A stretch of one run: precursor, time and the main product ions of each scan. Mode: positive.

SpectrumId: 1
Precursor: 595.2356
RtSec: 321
masses: [595.2440, 369.2291, 339.2870, 331.2154, 313.2009, 300.9889, 282.9781, 264.9664, 246.9590, 201.0052]
heights: [100, 10, 22, 14, 16, 72, 55, 33, 10, 11]

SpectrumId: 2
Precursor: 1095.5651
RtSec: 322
masses: [541.2817, 540.2889, 539.2849, 538.3010, 537.3010, 313.2734, 239.2349, 209.0086, 190.9979, 111.0424]
heights: [10, 29, 100, 7, 24, 12, 30, 4, 6, 3]

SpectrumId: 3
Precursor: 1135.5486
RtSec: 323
masses: [581.2796, 580.2814, 579.2777, 539.2868, 537.3033, 354.2660, 353.2655, 249.0048, 239.2361, 230.9936]
heights: [13, 27, 100, 27, 7, 18, 98, 6, 8, 6]

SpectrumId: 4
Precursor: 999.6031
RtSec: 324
masses: [481.2935, 455.3113, 453.2956, 438.3060, 437.3028, 391.2976, 235.1308, 203.1773, 201.1621, 187.1459]
heights: [37, 38, 31, 37, 100, 50, 73, 32, 53, 46]

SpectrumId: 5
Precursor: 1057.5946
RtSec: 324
masses: [622.0117, 602.2609, 601.2673, 595.2415, 539.2867, 501.3560, 340.2891, 187.1467, 184.0657, 155.0722]
heights: [53, 62, 85, 59, 100, 64, 44, 43, 68, 47]

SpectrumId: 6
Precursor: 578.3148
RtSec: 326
masses: [354.2677, 353.2634, 341.0447, 248.9966, 240.0993, 230.9918, 212.9797, 179.0462, 155.0108, 105.0762]
heights: [16, 100, 7, 7, 7, 24, 9, 13, 10, 5]

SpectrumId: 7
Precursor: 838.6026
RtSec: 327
masses: [838.6147, 836.6604, 821.6026, 820.6015, 433.2542, 256.2105, 255.2086, 199.1483, 161.1310, 114.0908]
heights: [100, 7, 3, 5, 6, 4, 14, 3, 5, 5]

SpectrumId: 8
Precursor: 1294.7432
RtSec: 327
masses: [1294.7601, 838.5999, 423.2680, 416.3510, 399.3407, 398.3376, 273.2210, 261.2181, 255.2091, 155.0719]
heights: [100, 6, 10, 17, 5, 11, 8, 7, 7, 8]

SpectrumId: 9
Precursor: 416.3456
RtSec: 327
masses: [416.3509, 398.3434, 357.2383, 273.2177, 255.2060, 173.1317, 165.0860, 161.1310, 131.0842, 107.0889]
heights: [100, 10, 11, 26, 13, 7, 6, 20, 6, 7]

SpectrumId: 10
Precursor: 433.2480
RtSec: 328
masses: [433.2532, 374.2407, 373.2333, 355.2207, 332.2228, 331.2230, 255.2136, 165.0871, 147.1157, 119.0836]
heights: [100, 5, 13, 6, 6, 16, 5, 10, 5, 5]

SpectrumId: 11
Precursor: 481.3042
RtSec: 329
masses: [481.3114, 479.2895, 422.2965, 421.2871, 418.1946, 201.1605, 189.1270, 165.0877, 149.0966, 95.0853]
heights: [100, 11, 17, 59, 12, 14, 12, 55, 15, 15]

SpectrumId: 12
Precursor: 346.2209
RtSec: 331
masses: [323.1840, 306.1785, 305.1802, 287.1668, 134.9944, 116.9843, 109.1001, 98.9727, 95.0835, 93.0678]
heights: [18, 12, 45, 19, 15, 29, 16, 100, 25, 10]

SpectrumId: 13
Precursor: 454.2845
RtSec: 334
masses: [314.2743, 313.2709, 283.2790, 282.2764, 239.2336, 216.0637, 173.0195, 155.0095, 95.0829]
heights: [22, 100, 4, 16, 4, 2, 2, 6, 2]

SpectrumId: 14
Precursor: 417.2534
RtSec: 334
masses: [417.2572, 357.2384, 349.1558, 339.2187, 316.2313, 315.2273, 281.1133, 255.2086, 226.9403, 165.0913]
heights: [100, 3, 2, 3, 4, 19, 2, 3, 3, 3]

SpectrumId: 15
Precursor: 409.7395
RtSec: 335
masses: [246.9873, 228.9769, 210.9650, 190.9612, 189.1260, 172.9490, 154.9396, 149.0941, 136.9294, 98.9744]
heights: [15, 32, 19, 41, 54, 37, 21, 100, 25, 17]

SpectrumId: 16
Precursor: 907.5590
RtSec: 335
masses: [515.3349, 455.2928, 454.2898, 436.2842, 393.2383, 314.2744, 313.2708, 282.2787, 216.0616, 208.0577]
heights: [4, 14, 60, 16, 5, 24, 100, 9, 8, 7]

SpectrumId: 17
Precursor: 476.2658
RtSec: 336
masses: [434.2372, 433.2313, 415.2204, 314.2788, 313.2722, 205.1210, 196.0561, 194.9995, 165.0886, 95.0859]
heights: [12, 41, 6, 8, 20, 11, 10, 12, 100, 6]

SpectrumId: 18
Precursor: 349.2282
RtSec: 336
masses: [349.2327, 307.1559, 306.1817, 287.1676, 266.1495, 265.1353, 183.1020, 116.9773, 98.9730, 95.0835]
heights: [100, 14, 5, 4, 6, 5, 5, 5, 20, 5]

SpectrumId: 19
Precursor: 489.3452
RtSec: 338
masses: [487.3758, 425.2174, 347.1872, 325.1635, 307.1566, 305.1760, 267.1618, 196.0602, 178.0464, 134.9975]
heights: [100, 15, 10, 12, 31, 17, 16, 27, 9, 10]

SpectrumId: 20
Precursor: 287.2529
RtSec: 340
masses: [228.9775, 216.9762, 184.0696, 135.1149, 121.1001, 109.0976, 107.0837, 95.0833, 93.0658, 81.0692]
heights: [22, 27, 68, 26, 47, 27, 27, 100, 25, 30]

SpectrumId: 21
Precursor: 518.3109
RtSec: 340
masses: [461.2467, 460.2492, 459.2451, 314.2752, 313.2725, 184.0720, 146.9802, 105.1091, 104.1051, 86.0927]
heights: [4, 23, 100, 6, 29, 10, 24, 3, 33, 3]

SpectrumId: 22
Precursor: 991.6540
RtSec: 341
masses: [991.6638, 518.3165, 507.2652, 498.3399, 497.3395, 496.3362, 479.3334, 478.3289, 184.0722, 104.1055]
heights: [5, 4, 6, 4, 26, 100, 2, 6, 25, 14]

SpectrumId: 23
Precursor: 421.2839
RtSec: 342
masses: [421.2887, 419.2762, 403.3651, 384.3244, 191.1047, 177.0910, 165.0892, 146.0813, 128.0704, 110.0667]
heights: [100, 21, 10, 9, 13, 8, 15, 18, 21, 11]

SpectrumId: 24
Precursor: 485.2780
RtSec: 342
masses: [315.2788, 314.2747, 313.2711, 257.2480, 239.2345, 173.0185, 155.0095, 109.0994, 98.9827]
heights: [3, 25, 100, 3, 4, 5, 18, 3, 8]

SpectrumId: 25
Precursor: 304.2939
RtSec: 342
masses: [304.2977, 213.2370, 212.2354, 190.9611, 147.1135, 133.1000, 119.0849, 105.0669, 92.0533, 91.0515]
heights: [42, 16, 100, 10, 4, 7, 3, 4, 4, 44]

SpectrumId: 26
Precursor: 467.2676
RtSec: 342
masses: [203.1420, 190.1270, 189.1257, 187.1438, 175.1107, 174.1020, 155.0106, 150.0966, 149.0940, 95.0830]
heights: [17, 16, 100, 8, 18, 8, 13, 12, 97, 6]

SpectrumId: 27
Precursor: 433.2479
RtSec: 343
masses: [433.2541, 373.2297, 355.2218, 331.2192, 280.2600, 161.1318, 149.0918, 145.0587, 116.0319, 109.0995]
heights: [100, 19, 33, 30, 13, 15, 12, 23, 8, 8]

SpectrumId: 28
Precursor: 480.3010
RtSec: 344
masses: [419.2802, 340.2931, 339.2900, 308.2900, 247.2421, 214.1145, 205.1200, 189.1253, 166.0957, 165.0893]
heights: [5, 12, 32, 6, 5, 6, 10, 5, 12, 100]

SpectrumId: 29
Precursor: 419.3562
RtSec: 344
masses: [402.3546, 401.3495, 385.3269, 384.3225, 383.3387, 328.2585, 164.1068, 150.0880, 133.0985, 122.0590]
heights: [14, 97, 26, 100, 14, 16, 13, 17, 12, 13]

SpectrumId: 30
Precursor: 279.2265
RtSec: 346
masses: [145.1006, 135.1157, 131.0831, 121.0994, 109.0986, 107.0826, 105.0676, 95.0838, 93.0660, 81.0668]
heights: [15, 21, 23, 18, 44, 25, 13, 100, 22, 16]

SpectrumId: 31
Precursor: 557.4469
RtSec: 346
masses: [557.4522, 539.4423, 521.4287, 317.2453, 303.2276, 175.1465, 161.1294, 145.0984, 119.0831, 95.0824]
heights: [100, 11, 13, 12, 8, 15, 9, 9, 14, 9]

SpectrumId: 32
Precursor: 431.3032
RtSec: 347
masses: [355.2225, 339.2201, 331.2203, 280.2603, 251.2329, 233.2233, 184.0718, 145.0595, 116.0315, 106.0486]
heights: [32, 32, 68, 40, 26, 22, 27, 100, 26, 68]

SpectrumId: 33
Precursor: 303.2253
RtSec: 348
masses: [212.2345, 184.0721, 159.1179, 147.1165, 133.0990, 121.0975, 119.0827, 107.0828, 105.0676, 91.0520]
heights: [100, 16, 17, 22, 24, 28, 20, 25, 21, 62]

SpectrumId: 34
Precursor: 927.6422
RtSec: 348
masses: [631.4255, 613.4069, 596.4002, 595.3997, 371.2087, 354.2014, 353.1972, 336.1909, 335.1860, 317.1779]
heights: [9, 9, 11, 23, 10, 10, 66, 21, 100, 22]

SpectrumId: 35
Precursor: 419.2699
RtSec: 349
masses: [419.2717, 401.3440, 384.3211, 356.3288, 353.1960, 335.1881, 335.1458, 318.1754, 151.0751, 123.0610]
heights: [100, 17, 36, 9, 11, 53, 15, 15, 10, 11]

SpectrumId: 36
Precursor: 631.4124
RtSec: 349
masses: [595.3914, 358.2079, 354.1990, 353.1989, 336.1896, 335.1872, 333.2383, 333.1451, 318.1750, 317.1771]
heights: [4, 4, 7, 43, 25, 100, 10, 4, 7, 27]

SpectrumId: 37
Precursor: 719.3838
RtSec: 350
masses: [719.3945, 493.2651, 492.2688, 491.2553, 469.2861, 469.2039, 351.1685, 344.2215, 335.1817, 251.1222]
heights: [100, 3, 7, 18, 3, 12, 2, 2, 2, 4]

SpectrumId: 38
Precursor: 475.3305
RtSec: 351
masses: [473.3043, 205.1245, 203.1125, 197.0623, 196.0585, 179.0525, 178.0497, 177.0917, 165.0885, 160.0372]
heights: [11, 16, 14, 27, 100, 9, 37, 9, 73, 24]

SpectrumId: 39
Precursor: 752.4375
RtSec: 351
masses: [427.3525, 309.0915, 308.0891, 245.0555, 233.0576, 180.0499, 179.0462, 166.0930, 165.0900, 162.0194]
heights: [5, 14, 100, 3, 20, 4, 46, 3, 40, 16]

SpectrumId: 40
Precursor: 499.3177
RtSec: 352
masses: [497.3528, 337.2721, 263.2299, 185.0739, 184.0709, 124.9938, 109.1010, 105.1080, 104.1044, 97.0280]
heights: [11, 25, 10, 15, 100, 15, 11, 12, 22, 10]

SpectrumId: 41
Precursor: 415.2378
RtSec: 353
masses: [415.2412, 397.3074, 355.2199, 337.2044, 314.2161, 313.2120, 201.1600, 159.1181, 135.1135, 119.0853]
heights: [100, 6, 7, 8, 14, 64, 5, 8, 10, 8]

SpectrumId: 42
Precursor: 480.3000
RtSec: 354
masses: [340.2896, 339.2867, 309.2948, 308.2918, 265.2488, 165.0883, 144.0793, 135.1154, 109.0982, 98.9824]
heights: [23, 100, 6, 22, 5, 28, 3, 4, 4, 3]

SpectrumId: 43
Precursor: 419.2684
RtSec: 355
masses: [419.2734, 417.2185, 360.2591, 359.2532, 175.1477, 173.1269, 161.1293, 135.1166, 121.0994, 107.0854]
heights: [100, 3, 4, 22, 5, 3, 6, 3, 4, 3]

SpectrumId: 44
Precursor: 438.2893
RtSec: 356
masses: [438.2902, 420.2813, 364.2495, 285.2907, 284.2924, 267.2854, 266.2824, 161.1318, 155.0079, 98.9782]
heights: [5, 3, 4, 6, 27, 23, 100, 3, 5, 3]

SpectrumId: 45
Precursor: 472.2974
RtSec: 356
masses: [472.3027, 337.2719, 197.0624, 196.0585, 178.0488, 165.0872, 160.0374, 155.0092, 134.0582, 98.9827]
heights: [26, 8, 10, 100, 51, 11, 18, 32, 8, 13]

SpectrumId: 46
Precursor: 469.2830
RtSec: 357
masses: [337.2682, 229.0453, 196.0584, 190.1264, 178.0488, 173.0200, 156.0108, 155.0084, 149.0935, 98.9821]
heights: [7, 8, 15, 4, 13, 7, 5, 100, 4, 42]

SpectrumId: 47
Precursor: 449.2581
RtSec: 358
masses: [338.2764, 337.2721, 196.0593, 189.1254, 169.0240, 149.0944, 121.1001, 112.9976, 95.0834, 81.0697]
heights: [17, 100, 18, 34, 13, 29, 14, 43, 11, 12]

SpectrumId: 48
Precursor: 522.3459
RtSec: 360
masses: [522.3519, 504.3416, 339.2870, 258.1087, 185.0745, 184.0713, 124.9975, 104.1046, 86.0937]
heights: [12, 4, 3, 3, 5, 100, 5, 15, 2]

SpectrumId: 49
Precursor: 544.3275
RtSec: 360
masses: [544.3328, 487.2654, 486.2638, 485.2608, 441.2354, 340.2881, 339.2872, 184.0723, 146.9795, 104.1048]
heights: [10, 4, 24, 100, 3, 4, 17, 3, 20, 26]

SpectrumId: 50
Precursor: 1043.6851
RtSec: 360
masses: [1043.6967, 524.3575, 523.3550, 522.3515, 504.3412, 184.0716, 104.1047]
heights: [11, 5, 26, 100, 5, 20, 9]

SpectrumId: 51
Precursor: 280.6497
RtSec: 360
masses: [228.9764, 216.9771, 198.9685, 190.9592, 184.0714, 172.9502, 162.9454, 154.9413, 136.9284, 104.1050]
heights: [20, 36, 16, 19, 100, 16, 14, 18, 20, 37]

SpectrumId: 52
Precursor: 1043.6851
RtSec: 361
masses: [1043.6956, 524.3580, 523.3544, 522.3510, 504.3398, 184.0712, 104.1046]
heights: [9, 4, 25, 100, 5, 23, 11]

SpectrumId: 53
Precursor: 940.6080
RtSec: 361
masses: [546.3364, 545.3370, 544.3330, 522.3502, 486.2639, 485.2600, 104.1046]
heights: [4, 29, 100, 4, 13, 57, 22]

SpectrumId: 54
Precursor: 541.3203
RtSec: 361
masses: [504.3423, 486.2647, 485.2603, 475.2126, 379.3118, 339.2861, 184.0699, 146.9797, 144.0790, 104.1047]
heights: [10, 6, 100, 6, 7, 26, 7, 16, 22, 44]

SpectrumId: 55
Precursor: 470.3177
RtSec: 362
masses: [470.3203, 183.0638, 155.0070, 144.1000, 131.0807, 119.0842, 117.0669, 105.0669, 98.9814, 85.0260]
heights: [79, 55, 38, 25, 25, 23, 24, 25, 40, 100]

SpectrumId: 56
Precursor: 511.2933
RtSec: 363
masses: [340.2906, 339.2866, 265.2506, 173.0202, 155.0088, 135.1150, 121.0985, 109.1012, 98.9829, 95.0847]
heights: [20, 100, 3, 6, 12, 4, 3, 5, 8, 4]

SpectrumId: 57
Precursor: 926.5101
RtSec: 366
masses: [810.4136, 739.3726, 668.3383, 597.3037, 485.2184, 484.2190, 456.2236, 371.1372, 343.1372, 274.0828]
heights: [17, 26, 35, 63, 22, 100, 23, 73, 23, 20]

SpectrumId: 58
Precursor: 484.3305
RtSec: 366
masses: [448.3157, 424.2437, 406.2395, 339.2654, 192.1013, 187.1488, 184.0722, 135.1161, 110.0577, 104.1041]
heights: [69, 99, 70, 55, 44, 49, 81, 50, 57, 100]

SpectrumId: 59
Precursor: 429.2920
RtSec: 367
masses: [412.2892, 411.2865, 393.2758, 315.2289, 297.2163, 285.1820, 267.1723, 229.1571, 185.1301, 165.1249]
heights: [27, 100, 54, 35, 20, 33, 48, 34, 24, 20]

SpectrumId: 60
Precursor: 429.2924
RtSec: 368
masses: [412.2896, 411.2864, 393.2772, 315.2305, 285.1833, 267.1715, 229.1566, 185.1299, 173.0938, 165.1252]
heights: [28, 100, 40, 29, 30, 49, 29, 27, 22, 21]

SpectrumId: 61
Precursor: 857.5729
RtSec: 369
masses: [431.3056, 430.3001, 429.2962, 412.2892, 411.2857, 393.2733, 316.2328, 315.2298, 297.2208, 229.1555]
heights: [5, 25, 100, 7, 23, 7, 7, 27, 5, 4]

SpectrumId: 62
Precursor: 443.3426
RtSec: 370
masses: [205.1214, 200.1167, 191.1029, 177.0871, 166.0935, 165.0895, 161.1293, 149.0941, 137.0950, 109.0992]
heights: [20, 13, 15, 16, 13, 100, 15, 17, 18, 15]

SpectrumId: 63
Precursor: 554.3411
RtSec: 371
masses: [429.3374, 428.3193, 405.2874, 206.1259, 191.1045, 189.1269, 177.0930, 165.0871, 151.0734, 126.0225]
heights: [7, 10, 7, 8, 32, 12, 8, 7, 100, 15]

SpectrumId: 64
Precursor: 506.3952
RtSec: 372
masses: [506.4022, 503.3457, 339.2806, 290.1489, 213.0732, 173.0087, 165.0873, 132.0990, 105.1051, 104.1050]
heights: [100, 2, 2, 2, 2, 3, 3, 18, 2, 74]

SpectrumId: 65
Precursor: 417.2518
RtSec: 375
masses: [417.2575, 415.2414, 359.2505, 357.2351, 337.2031, 313.2122, 191.1085, 177.0941, 137.0562, 125.0151]
heights: [100, 57, 26, 65, 21, 19, 17, 27, 26, 14]

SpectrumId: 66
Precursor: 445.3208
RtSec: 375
masses: [429.3809, 215.1693, 196.0588, 191.1054, 178.0482, 151.0733, 149.1278, 149.0942, 147.1118, 124.0845]
heights: [18, 7, 23, 58, 10, 100, 10, 16, 8, 8]

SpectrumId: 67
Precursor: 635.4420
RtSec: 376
masses: [378.2278, 356.2148, 355.2130, 339.1834, 338.2058, 337.2033, 319.1923, 317.2094, 261.0983, 243.0868]
heights: [5, 19, 100, 7, 16, 71, 6, 6, 11, 7]

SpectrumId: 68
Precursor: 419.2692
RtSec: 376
masses: [419.2728, 417.2598, 401.2624, 369.1873, 359.2558, 357.2355, 321.1409, 318.2462, 146.9811, 137.0578]
heights: [100, 23, 5, 4, 11, 10, 4, 5, 4, 7]

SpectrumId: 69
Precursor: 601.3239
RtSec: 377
masses: [342.3064, 341.3018, 335.0693, 285.2728, 267.2674, 261.0319, 173.0174, 155.0078, 109.0997, 98.9841]
heights: [26, 100, 4, 2, 3, 5, 6, 13, 5, 3]

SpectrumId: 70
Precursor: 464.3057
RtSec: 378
masses: [390.2719, 310.3049, 294.3107, 293.2989, 292.2984, 196.0549, 155.0089, 126.1215, 123.1017, 123.0411]
heights: [7, 23, 7, 32, 100, 5, 6, 5, 5, 4]

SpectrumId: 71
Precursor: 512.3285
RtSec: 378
masses: [512.3322, 495.3237, 494.3248, 341.2820, 201.1635, 189.1642, 184.0715, 154.0468, 136.0377, 104.1046]
heights: [88, 7, 13, 8, 6, 5, 100, 10, 34, 16]

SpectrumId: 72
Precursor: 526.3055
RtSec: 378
masses: [354.2872, 342.3009, 341.3030, 185.0759, 184.0708, 125.0598, 109.1005, 107.0854, 104.1051, 88.0363]
heights: [8, 12, 100, 10, 30, 8, 8, 15, 8, 7]

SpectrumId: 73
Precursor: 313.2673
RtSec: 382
masses: [147.1145, 133.0997, 121.0990, 119.0834, 109.0994, 107.0830, 105.0670, 95.0831, 93.0677, 91.0521]
heights: [60, 82, 59, 74, 87, 72, 92, 100, 77, 85]

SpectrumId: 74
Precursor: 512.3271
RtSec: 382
masses: [512.3341, 494.3228, 341.2813, 323.2700, 236.0892, 177.1258, 149.1316, 136.0372, 135.1142, 121.0992]
heights: [59, 100, 64, 50, 89, 80, 52, 62, 57, 51]

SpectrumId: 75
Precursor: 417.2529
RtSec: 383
masses: [417.2592, 370.3092, 358.2337, 357.2354, 340.2227, 339.2258, 316.2283, 315.2284, 177.0879, 137.0539]
heights: [100, 10, 2, 8, 2, 8, 4, 23, 4, 4]

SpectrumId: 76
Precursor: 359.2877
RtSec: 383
masses: [195.1351, 163.1461, 149.1303, 147.1142, 135.1145, 133.1004, 121.0978, 109.0997, 107.0832, 95.0840]
heights: [33, 34, 98, 38, 100, 46, 79, 62, 68, 47]

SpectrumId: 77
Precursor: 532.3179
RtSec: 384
masses: [374.2500, 373.2540, 372.2505, 355.2457, 354.2409, 260.1271, 242.1162, 216.1345, 166.0476, 135.1151]
heights: [5, 28, 100, 10, 40, 5, 20, 5, 6, 7]

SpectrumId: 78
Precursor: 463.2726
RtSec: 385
masses: [338.2688, 337.2729, 183.0390, 165.0858, 155.0092, 151.0727, 127.0131, 123.1135, 98.9821, 95.0830]
heights: [18, 100, 13, 12, 22, 10, 10, 8, 19, 13]

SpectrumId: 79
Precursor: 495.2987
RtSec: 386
masses: [454.3732, 229.0443, 184.0716, 173.0194, 165.0904, 156.0107, 155.0084, 135.1156, 109.1012, 98.9822]
heights: [2, 9, 2, 12, 3, 3, 100, 2, 3, 41]

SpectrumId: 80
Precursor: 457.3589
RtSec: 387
masses: [457.3650, 439.3557, 235.1668, 221.1908, 203.1744, 189.1631, 175.1478, 165.0910, 161.1302, 107.0846]
heights: [100, 34, 18, 11, 14, 15, 17, 31, 13, 19]

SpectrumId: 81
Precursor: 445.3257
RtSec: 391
masses: [205.1203, 191.1066, 183.0374, 165.0883, 155.0067, 152.0787, 151.0738, 149.0948, 95.0830, 85.0232]
heights: [8, 25, 6, 12, 15, 8, 100, 32, 6, 6]

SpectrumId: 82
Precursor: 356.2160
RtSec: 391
masses: [187.0675, 185.0899, 161.0562, 145.0620, 135.0413, 131.0451, 123.0439, 117.0660, 107.0830, 103.0500]
heights: [10, 6, 14, 12, 100, 15, 7, 8, 6, 8]

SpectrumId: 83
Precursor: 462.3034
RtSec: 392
masses: [406.2512, 339.1851, 338.1842, 337.2692, 334.2513, 278.1864, 270.1202, 266.1869, 211.1344, 198.1264]
heights: [51, 37, 100, 51, 51, 41, 53, 67, 36, 85]

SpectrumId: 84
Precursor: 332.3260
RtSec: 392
masses: [332.3302, 213.2341, 212.2375, 203.1053, 202.1299, 177.0490, 171.1131, 120.0888, 119.0847, 117.0667]
heights: [7, 5, 21, 8, 6, 6, 5, 13, 100, 7]

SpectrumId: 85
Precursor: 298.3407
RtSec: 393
masses: [298.3433, 196.1096, 187.2238, 186.2215, 186.1807, 171.1143, 158.1875, 131.0844, 119.0843, 97.9995]
heights: [100, 3, 11, 22, 3, 2, 16, 3, 3, 2]

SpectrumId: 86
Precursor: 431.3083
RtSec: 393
masses: [288.1997, 287.2008, 271.2011, 270.1909, 269.1885, 251.1792, 157.1007, 145.0974, 139.0737, 107.0854]
heights: [17, 83, 21, 16, 100, 79, 17, 24, 66, 23]

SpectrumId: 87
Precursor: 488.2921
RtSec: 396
masses: [485.3553, 389.2477, 388.2441, 371.2365, 370.2344, 353.2296, 352.2245, 166.0467, 153.0394, 148.0396]
heights: [14, 16, 99, 22, 100, 17, 83, 84, 24, 23]

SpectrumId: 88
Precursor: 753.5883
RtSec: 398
masses: [360.2954, 359.2914, 341.2811, 323.2712, 263.1982, 249.1829, 195.1362, 177.1618, 163.1461, 149.1306]
heights: [25, 100, 17, 12, 10, 11, 14, 9, 10, 14]

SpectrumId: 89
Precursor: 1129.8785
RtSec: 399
masses: [361.2988, 360.2941, 359.2914, 342.2833, 341.2814, 323.2705, 249.1825, 223.1670, 209.1514, 195.1359]
heights: [3, 23, 100, 4, 15, 4, 3, 3, 3, 3]

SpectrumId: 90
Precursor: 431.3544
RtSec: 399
masses: [431.3571, 414.3341, 370.3417, 368.3307, 273.2184, 255.2092, 161.1307, 151.0730, 148.1096, 136.1099]
heights: [31, 73, 100, 31, 59, 33, 51, 37, 33, 35]

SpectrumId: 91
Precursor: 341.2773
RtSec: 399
masses: [341.2793, 323.2702, 213.1634, 187.1452, 159.1128, 147.1146, 145.1002, 135.1151, 133.1021, 109.0990]
heights: [36, 100, 83, 70, 57, 47, 39, 34, 34, 39]

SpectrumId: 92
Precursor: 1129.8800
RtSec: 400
masses: [360.2944, 359.2911, 342.2852, 341.2806, 323.2697, 249.1826, 223.1667, 209.1514, 195.1360, 149.1300]
heights: [24, 100, 3, 14, 5, 3, 3, 3, 4, 3]

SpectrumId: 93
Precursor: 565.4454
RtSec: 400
masses: [360.2950, 359.2906, 323.2711, 249.1820, 209.1512, 195.1361, 177.1618, 163.1460, 149.1307, 135.1138]
heights: [22, 100, 27, 18, 15, 20, 18, 16, 36, 26]

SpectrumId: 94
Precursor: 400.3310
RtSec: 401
masses: [359.2915, 323.2709, 163.1463, 161.1306, 149.1297, 135.1149, 121.0985, 109.0997, 107.0825, 85.0274]
heights: [62, 65, 49, 38, 86, 100, 49, 51, 68, 40]

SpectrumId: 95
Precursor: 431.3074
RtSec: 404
masses: [429.3180, 413.3021, 395.2901, 384.3228, 299.2343, 281.2263, 273.2188, 255.2096, 187.1460, 173.1309]
heights: [42, 55, 54, 46, 100, 43, 43, 40, 55, 46]

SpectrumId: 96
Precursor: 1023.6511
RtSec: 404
masses: [514.3405, 513.3372, 512.3332, 496.3241, 495.3268, 494.3222, 342.2859, 341.2820, 323.2705]
heights: [3, 17, 57, 5, 29, 100, 4, 16, 6]

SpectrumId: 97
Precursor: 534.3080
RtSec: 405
masses: [534.3149, 532.2601, 517.3208, 516.3066, 475.3251, 341.2855, 184.0723, 177.1648, 165.0850, 104.1030]
heights: [100, 3, 3, 4, 3, 2, 15, 2, 2, 2]

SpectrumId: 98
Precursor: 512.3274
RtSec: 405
masses: [495.3259, 494.3232, 341.2818, 323.2711, 236.0892, 177.1255, 163.1461, 154.0479, 149.1311, 135.1146]
heights: [34, 100, 56, 47, 48, 40, 25, 23, 31, 34]

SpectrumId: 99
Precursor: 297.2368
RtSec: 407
masses: [163.1104, 147.1144, 145.0979, 131.0834, 121.0980, 119.0827, 107.0824, 105.0676, 95.0833, 91.0519]
heights: [26, 100, 24, 26, 21, 34, 32, 54, 45, 20]

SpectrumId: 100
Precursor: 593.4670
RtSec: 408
masses: [280.2337, 279.2296, 261.2202, 243.2098, 149.1302, 147.1133, 135.1120, 113.0926, 109.0987, 95.0836]
heights: [19, 100, 12, 10, 10, 16, 9, 9, 9, 14]

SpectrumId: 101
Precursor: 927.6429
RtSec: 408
masses: [633.4244, 632.4237, 631.4199, 376.2131, 371.2079, 354.1993, 353.1967, 336.1882, 335.1864, 271.1187]
heights: [6, 22, 63, 3, 7, 15, 100, 3, 23, 3]

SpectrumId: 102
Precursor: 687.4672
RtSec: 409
masses: [393.2458, 392.2462, 391.2420, 353.1599, 331.2202, 320.2243, 319.2221]
heights: [2, 23, 100, 4, 4, 9, 42]

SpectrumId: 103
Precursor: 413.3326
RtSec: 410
masses: [205.1206, 191.1043, 177.0905, 165.0909, 152.0744, 151.0733, 123.1160, 123.0774, 109.1011, 95.0843]
heights: [11, 53, 10, 6, 9, 100, 4, 7, 5, 5]

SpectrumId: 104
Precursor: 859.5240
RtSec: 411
masses: [859.5336, 856.5578, 563.2643, 495.3180, 489.2343, 470.3544, 419.2710, 365.1552, 357.2305, 212.0947]
heights: [100, 1, 1, 1, 1, 1, 1, 1, 1, 1]

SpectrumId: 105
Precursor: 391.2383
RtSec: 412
masses: [391.2414, 374.3031, 332.2204, 331.2192, 331.1885, 225.0403, 207.0360, 201.0535, 110.0575, 108.0423]
heights: [100, 5, 4, 16, 4, 5, 2, 2, 2, 3]

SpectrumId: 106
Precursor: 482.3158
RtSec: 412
masses: [342.3031, 341.3004, 310.3072, 247.1652, 233.1511, 191.1745, 187.1475, 173.1315, 155.0095, 109.1010]
heights: [21, 100, 20, 10, 12, 7, 25, 12, 9, 8]

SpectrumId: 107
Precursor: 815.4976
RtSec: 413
masses: [815.5063, 553.5380, 552.5341, 507.3053, 447.2426, 407.2090, 391.2389, 347.1853, 335.2581, 200.9998]
heights: [100, 1, 1, 1, 2, 2, 2, 2, 1, 1]

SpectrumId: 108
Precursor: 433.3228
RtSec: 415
masses: [415.3168, 274.2230, 273.2176, 256.2121, 255.2085, 173.1296, 161.1304, 159.1150, 147.1134, 145.0993]
heights: [9, 17, 73, 21, 100, 7, 16, 7, 13, 6]

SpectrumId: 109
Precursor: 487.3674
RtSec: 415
masses: [487.3685, 449.2527, 388.2469, 370.2297, 352.2279, 251.0719, 250.0684, 232.0586, 166.0484, 164.0331]
heights: [82, 8, 14, 13, 9, 16, 100, 41, 11, 12]

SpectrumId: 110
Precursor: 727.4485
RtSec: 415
masses: [727.4547, 545.3751, 393.2595, 392.2424, 391.2418, 335.2538, 286.1692, 285.1668, 211.1314, 193.1201]
heights: [100, 1, 2, 1, 4, 2, 2, 2, 3, 4]

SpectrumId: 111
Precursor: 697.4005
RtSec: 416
masses: [697.4073, 695.4320, 639.4142, 524.4996, 449.2597, 431.2499, 375.2504, 324.2497, 323.2535, 319.2220]
heights: [100, 1, 2, 1, 1, 2, 1, 1, 3, 2]

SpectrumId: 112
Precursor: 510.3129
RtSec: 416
masses: [493.3106, 492.3069, 339.2638, 236.0902, 201.1622, 177.1266, 154.0470, 149.1306, 135.1138, 119.0827]
heights: [28, 100, 53, 51, 55, 57, 28, 29, 47, 33]

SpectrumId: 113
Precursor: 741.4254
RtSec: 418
masses: [741.4349, 684.4378, 683.4337, 683.2916, 412.2419, 411.2443, 405.3415, 395.2100, 375.2025, 367.2194]
heights: [100, 1, 2, 1, 1, 3, 1, 1, 1, 1]

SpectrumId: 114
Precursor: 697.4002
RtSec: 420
masses: [697.4079, 640.4042, 639.4028, 524.5049, 524.3691, 371.2485, 362.2752, 361.2697, 360.2596, 359.2492]
heights: [100, 1, 2, 1, 1, 1, 3, 19, 1, 2]

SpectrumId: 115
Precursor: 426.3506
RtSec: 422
masses: [426.3552, 367.2808, 325.3269, 324.3239, 269.1706, 177.1644, 165.0927, 149.0901, 144.1026, 85.0257]
heights: [100, 15, 27, 89, 11, 18, 18, 11, 29, 55]

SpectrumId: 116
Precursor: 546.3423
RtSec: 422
masses: [489.2914, 488.2816, 487.2745, 341.3021, 250.0694, 232.0520, 184.0725, 146.9810, 104.1045, 104.0866]
heights: [6, 31, 100, 19, 6, 6, 9, 13, 24, 5]

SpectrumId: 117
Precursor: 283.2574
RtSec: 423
masses: [163.1437, 149.1305, 135.1148, 121.0995, 111.0774, 109.1006, 107.0845, 97.0627, 95.0835, 93.0690]
heights: [31, 49, 89, 79, 29, 40, 100, 34, 57, 61]

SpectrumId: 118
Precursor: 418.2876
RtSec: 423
masses: [418.2925, 400.2821, 246.1108, 236.0881, 218.0785, 204.0621, 154.0472, 152.0322, 136.0365, 108.0427]
heights: [22, 15, 14, 12, 13, 14, 22, 38, 100, 18]

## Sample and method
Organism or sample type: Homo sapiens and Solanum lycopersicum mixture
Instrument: maXis
Serum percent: 0
Material: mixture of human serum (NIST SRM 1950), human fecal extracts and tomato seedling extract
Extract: 70/30 methanol/water, SPE Oasis HLB
Study: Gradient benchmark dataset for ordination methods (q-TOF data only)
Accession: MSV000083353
